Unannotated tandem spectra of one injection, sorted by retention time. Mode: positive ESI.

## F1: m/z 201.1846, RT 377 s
83.046[25];89.060[17];117.074[19];135.117[19];145.119[20];177.972[23];201.183[100]

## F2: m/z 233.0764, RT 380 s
163.079[14];197.019[17];197.208[3];233.077[100]

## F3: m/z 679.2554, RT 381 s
177.115[3];184.074[6];337.103[48];338.108[14];365.064[6];365.137[100];366.138[17];367.144[5];677.383[3];677.437[9]

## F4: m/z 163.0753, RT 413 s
105.034[100];106.017[10];106.039[11];163.073[73]

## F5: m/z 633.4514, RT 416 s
311.246[3];337.104[2];630.195[3];630.239[4];630.504[2];631.242[4];631.377[5];631.411[5];631.445[5];633.450[100]

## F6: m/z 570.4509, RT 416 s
89.061[8];133.087[21];177.113[14];178.111[6];227.241[4];371.218[11];509.403[6];553.434[48];554.427[19];570.458[100]

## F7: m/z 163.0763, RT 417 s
105.001[5];105.033[37];163.079[100]

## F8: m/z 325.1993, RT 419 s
95.053[2];96.088[2];107.085[1];121.102[3];136.991[2];186.190[2];186.223[5];207.047[2];307.266[4];325.197[100]

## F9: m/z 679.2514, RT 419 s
337.103[58];338.109[9];365.135[100];366.136[21];367.139[4];677.327[3];677.476[80]

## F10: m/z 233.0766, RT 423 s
78.882[47];208.035[100]

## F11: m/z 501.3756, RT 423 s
125.071[2];155.107[3];170.077[3];185.089[2];243.091[2];315.057[3];498.243[3];499.284[3];499.360[12];501.372[100]

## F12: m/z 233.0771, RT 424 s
232.177[4];233.041[21];233.076[100];233.300[1];233.428[2];233.565[2]

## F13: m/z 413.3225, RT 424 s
107.090[2];147.115[2];159.090[2];179.171[2];199.140[3];207.213[2];411.226[3];411.275[5];411.358[20];413.321[100]

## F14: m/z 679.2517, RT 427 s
337.103[45];338.090[4];339.116[3];365.135[100];366.091[3];366.133[23];367.144[3];677.247[4];677.346[3];677.476[68]

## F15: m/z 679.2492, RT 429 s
210.166[2];337.019[2];337.106[44];338.112[9];365.134[100];366.139[23];676.518[3];677.245[3];677.305[3];677.483[38]

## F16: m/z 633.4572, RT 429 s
282.184[2];295.208[2];337.106[3];350.133[2];353.172[2];613.374[3];631.335[4];631.409[20];631.513[2];633.451[100]

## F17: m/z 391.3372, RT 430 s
173.139[15];177.113[35];195.125[100];227.179[16];295.189[14];313.249[15];336.307[18];373.265[17];389.266[41];391.334[55]

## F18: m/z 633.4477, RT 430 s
85.106[9];150.131[6];177.119[9];178.104[12];179.070[7];183.114[7];243.077[7];337.105[19];397.282[8];633.453[100]

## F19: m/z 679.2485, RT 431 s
337.104[43];338.105[9];339.109[3];365.134[100];366.097[3];366.142[24];367.140[6];676.444[3];677.397[3];677.477[17]

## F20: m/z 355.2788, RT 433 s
95.084[33];98.978[27];118.080[35];125.130[32];146.046[28];173.102[33];331.304[100];332.307[54];353.233[28];353.254[28]

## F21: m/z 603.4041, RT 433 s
148.064[8];235.126[9];261.111[20];365.138[36];366.137[18];444.352[12];587.461[7];600.416[9];601.425[27];603.405[100]

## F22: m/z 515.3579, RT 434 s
157.031[5];243.122[4];271.069[4];290.169[4];313.232[4];494.388[4];513.257[5];513.320[11];513.354[11];515.352[100]

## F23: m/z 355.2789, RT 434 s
121.068[9];123.121[12];163.015[10];171.129[9];243.157[10];299.200[9];331.309[44];332.308[12];353.312[12];355.282[100]

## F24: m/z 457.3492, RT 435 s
191.180[3];197.007[3];271.148[3];395.328[6];414.386[3];419.353[3];423.359[4];439.352[8];455.343[5];457.348[100]

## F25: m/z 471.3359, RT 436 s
107.049[9];167.035[8];185.011[9];220.091[7];261.103[9];262.097[8];327.298[9];451.353[9];469.323[17];471.330[100]

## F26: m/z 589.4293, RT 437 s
109.032[3];133.089[3];161.135[3];224.063[3];395.364[5];411.358[11];412.376[6];573.383[4];587.203[3];589.431[100]

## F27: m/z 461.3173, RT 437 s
188.081[49];193.150[47];233.183[48];257.231[46];427.356[60];441.278[58];441.352[61];441.377[54];458.370[100];459.384[72]

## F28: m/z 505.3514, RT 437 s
91.061[6];180.140[6];221.232[6];233.100[6];267.150[8];502.381[6];503.341[11];503.393[7];503.439[5];505.352[100]

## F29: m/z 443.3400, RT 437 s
179.068[8];199.149[6];221.095[7];233.080[7];315.100[6];423.359[6];425.319[7];427.364[10];441.300[10];443.337[100]

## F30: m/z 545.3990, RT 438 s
177.097[4];180.131[3];229.217[3];239.143[3];243.215[3];249.156[4];307.265[3];337.106[17];527.338[3];545.402[100]

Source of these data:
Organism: Homo sapiens
Mass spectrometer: maXis
Material: skin swab
Method: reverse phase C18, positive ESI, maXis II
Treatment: decomposition of donor body outdoors
Extract: 80% methanol
Clinical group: deceased
Data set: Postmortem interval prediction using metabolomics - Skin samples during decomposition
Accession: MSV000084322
